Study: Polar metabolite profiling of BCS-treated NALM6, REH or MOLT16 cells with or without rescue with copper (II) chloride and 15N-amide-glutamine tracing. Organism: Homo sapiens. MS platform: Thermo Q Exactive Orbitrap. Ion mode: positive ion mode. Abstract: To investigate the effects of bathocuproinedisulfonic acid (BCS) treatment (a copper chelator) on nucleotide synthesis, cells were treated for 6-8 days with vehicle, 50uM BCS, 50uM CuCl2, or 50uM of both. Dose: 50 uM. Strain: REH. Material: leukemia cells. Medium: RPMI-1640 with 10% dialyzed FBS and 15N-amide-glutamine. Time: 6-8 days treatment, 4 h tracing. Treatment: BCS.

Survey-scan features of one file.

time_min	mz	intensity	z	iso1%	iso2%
8.64	205.082	3.5e5	-	-	-
8.64	128.082	3.4e5	-	-	-
8.64	152.082	3.4e5	-	-	-
8.64	127.050	3.3e5	-	-	-
8.64	186.088	3.2e5	-	-	-
8.64	259.092	3.0e5	-	-	-
8.64	410.072	3.0e5	-	-	-
8.64	183.088	3.0e5	-	-	-
8.64	272.087	2.8e5	-	-	-
8.64	291.117	2.7e5	-	-	-
8.64	156.072	2.7e5	-	-	-
8.64	358.123	2.7e5	-	-	-
8.64	232.093	2.7e5	-	-	-
8.64	195.088	2.7e5	-	-	-
8.64	158.093	2.6e5	-	-	-
8.64	189.051	2.6e5	-	-	-
8.64	218.113	2.6e5	-	-	-
8.64	142.061	2.6e5	-	-	-
8.64	351.102	2.5e5	-	-	-
8.64	194.049	2.3e5	-	-	-
8.64	184.061	2.3e5	-	-	-
8.64	246.108	2.2e5	-	-	-
8.64	364.134	2.2e5	-	-	-
8.64	343.160	2.2e5	-	-	-
8.64	228.098	2.1e5	-	-	-
8.64	317.096	2.1e5	-	-	-
8.64	245.113	2.1e5	-	-	-
8.64	290.098	2.1e5	-	-	-
8.64	200.056	2.1e5	-	-	-
8.64	194.085	2.0e5	-	-	-
8.64	244.092	1.9e5	-	-	-
8.64	176.092	1.9e5	-	-	-
8.64	168.066	1.9e5	-	-	-
8.64	150.059	1.8e5	-	-	-
8.64	139.087	1.7e5	-	-	-
8.64	128.071	1.7e5	-	-	-
8.64	124.100	1.6e5	-	-	-
8.64	348.138	1.6e5	-	-	-
8.64	228.050	1.6e5	-	-	-
8.64	172.072	1.5e5	-	-	-
8.67	268.102	8.5e5	-	-	-
8.67	112.087	7.9e5	-	-	-
8.67	114.055	7.3e5	-	-	-
8.67	244.190	6.5e5	-	-	-
8.67	256.045	6.3e5	-	-	-
8.67	349.123	5.6e5	-	-	-
8.67	197.056	5.4e5	-	-	-
8.67	128.034	4.8e5	-	-	-
8.67	288.118	4.5e5	-	-	-
8.67	143.045	4.0e5	-	-	-
8.67	124.073	3.5e5	-	-	-
8.67	375.197	3.3e5	-	-	-
8.67	73.076	3.2e5	-	-	-
8.67	133.063	3.2e5	-	-	-
8.67	311.107	3.1e5	-	-	-
8.67	332.145	3.1e5	-	-	-
8.67	236.014	3.1e5	-	-	-
8.67	97.076	3.1e5	-	-	-
8.67	347.057	3.0e5	-	-	-
8.67	146.165	3.0e5	-	-	-
8.67	158.045	2.9e5	-	-	-
8.67	170.045	2.6e5	-	-	-
8.67	117.066	2.3e5	-	-	-
8.67	139.119	2.2e5	-	-	-
8.67	204.064	2.1e5	-	-	-
8.67	207.061	1.7e5	-	-	-
8.67	111.019	1.6e5	-	-	-
8.67	194.118	1.6e5	-	-	-
8.67	163.133	1.2e5	-	-	-
8.69	100.112	9.3e5	-	-	-
8.69	106.086	7.4e5	-	-	-
8.69	721.503	1.5e5	-	-	-
8.74	85.040	5.4e5	-	-	-
8.74	255.059	4.3e5	-	-	-
8.74	120.045	1.1e5	-	-	-
8.77	124.082	7.3e5	-	-	-
8.79	86.096	3.7e5	-	-	-
8.81	251.123	9.4e5	-	-	-
8.81	256.104	8.5e5	-	-	-
8.81	98.984	6.8e5	-	-	-
8.81	71.073	6.1e5	-	-	-
8.81	118.079	5.8e5	-	-	-
8.81	296.096	5.3e5	-	-	-
8.81	362.082	5.3e5	-	-	-
8.81	135.096	5.2e5	-	-	-
8.81	314.107	5.0e5	-	-	-
8.81	322.123	5.0e5	-	-	-
8.81	284.105	4.7e5	-	-	-
8.81	319.062	4.6e5	-	-	-
8.81	296.064	3.7e5	-	-	-
8.81	294.109	3.6e5	-	-	-
8.81	515.213	3.2e5	-	-	-
8.81	199.061	3.1e5	-	-	-
8.81	166.063	2.9e5	-	-	-
8.81	135.081	2.6e5	-	-	-
8.81	255.096	2.5e5	-	-	-
8.81	123.989	2.4e5	-	-	-
8.81	261.060	2.4e5	-	-	-
8.81	211.019	1.7e5	-	-	-
8.81	227.184	1.6e5	-	-	-
8.81	176.056	1.5e5	-	-	-
8.81	71.072	1.5e5	-	-	-
8.84	432.142	7.5e5	-	-	-
8.84	405.208	2.9e5	-	-	-
8.84	676.058	2.9e5	-	-	-
8.84	213.048	2.7e5	-	-	-
8.84	553.017	2.5e5	-	-	-
8.84	252.120	2.5e5	-	-	-
8.84	371.040	2.4e5	-	-	-
8.84	464.150	2.4e5	-	-	-
8.84	240.099	1.7e5	-	-	-
8.84	97.028	1.5e5	-	-	-
8.84	352.086	1.2e5	-	-	-
8.84	405.113	1.1e5	-	-	-
8.84	274.055	1.1e5	-	-	-
8.89	87.092	5.6e5	-	-	-
8.89	666.131	3.9e5	-	-	-
8.89	191.103	3.7e5	-	-	-
8.89	173.201	3.4e5	-	-	-
8.89	310.124	2.9e5	-	-	-
8.89	395.013	2.8e5	-	-	-
8.89	288.054	2.2e5	-	-	-
8.89	297.068	2.0e5	-	-	-
8.89	358.114	1.9e5	-	-	-
8.89	213.160	1.9e5	-	-	-
8.89	212.103	1.8e5	-	-	-
8.89	421.334	1.7e5	-	-	-
8.89	363.069	1.7e5	-	-	-
8.89	188.103	1.4e5	-	-	-
8.89	251.185	1.2e5	-	-	-
8.91	129.066	9.3e5	-	-	-
8.91	390.059	7.8e5	-	-	-
8.91	257.998	6.2e5	-	-	-
8.91	159.077	5.6e5	-	-	-
8.91	408.112	4.7e5	-	-	-
8.91	261.116	4.4e5	-	-	-
8.91	123.041	3.4e5	-	-	-
8.91	293.010	2.8e5	-	-	-
8.91	113.035	2.3e5	-	-	-
8.91	286.053	2.0e5	-	-	-
8.91	270.102	1.8e5	-	-	-
8.91	612.167	1.8e5	-	-	-
8.91	170.097	1.7e5	-	-	-
8.91	393.101	1.7e5	-	-	-
8.91	414.061	1.6e5	-	-	-
8.91	309.128	1.5e5	-	-	-
8.91	246.060	1.5e5	-	-	-
8.91	302.242	1.3e5	-	-	-
8.91	177.087	9.2e4	-	-	-
8.94	104.071	6.5e5	-	-	-
8.94	106.086	6.3e5	-	-	-
8.94	114.091	3.9e5	-	-	-
8.94	189.196	3.3e5	-	-	-
8.94	113.107	3.1e5	-	-	-
8.94	158.165	1.9e5	-	-	-
8.99	334.123	6.2e5	-	-	-
8.99	223.092	3.9e5	-	-	-
8.99	164.091	2.2e5	-	-	-
8.99	315.068	2.2e5	-	-	-
8.99	230.113	2.1e5	-	-	-
8.99	207.098	2.1e5	-	-	-
8.99	353.118	2.1e5	-	-	-
8.99	364.133	2.0e5	-	-	-
8.99	362.107	1.7e5	-	-	-
8.99	198.186	1.4e5	-	-	-
8.99	454.118	1.4e5	-	-	-
8.99	358.072	1.2e5	-	-	-
9.01	323.093	9.7e5	-	-	-
9.01	232.042	8.5e5	-	-	-
9.01	293.086	7.8e5	1	14	-
9.01	430.108	7.1e5	1	18	-
9.01	248.034	6.3e5	-	-	-
9.01	380.081	5.9e5	-	-	-
9.01	275.075	5.6e5	-	-	-
9.01	214.032	4.9e5	-	-	-
9.01	391.097	4.9e5	-	-	-
9.01	238.092	4.6e5	-	-	-
9.01	237.108	4.5e5	-	-	-
9.01	110.071	4.3e5	-	-	-
9.01	419.081	4.1e5	-	-	-
9.01	164.085	3.8e5	-	-	-
9.01	307.112	2.7e5	-	-	-
9.01	582.988	2.5e5	-	-	-
9.01	72.081	2.5e5	-	-	-
9.01	383.011	2.3e5	-	-	-
9.01	119.045	2.1e5	-	-	-
9.01	351.102	1.9e5	-	-	-
9.01	377.165	1.7e5	-	-	-
9.01	300.070	1.6e5	-	-	-
9.01	379.097	1.6e5	-	-	-
9.01	323.079	1.6e5	-	-	-
9.01	396.112	1.5e5	-	-	-
9.01	187.072	1.4e5	-	-	-
9.01	308.097	1.4e5	-	-	-
9.01	259.093	1.4e5	-	-	-
9.01	373.134	1.4e5	-	-	-
9.01	312.091	1.3e5	-	-	-
9.01	456.070	1.3e5	-	-	-
9.01	211.071	1.3e5	-	-	-
9.01	126.055	1.3e5	-	-	-
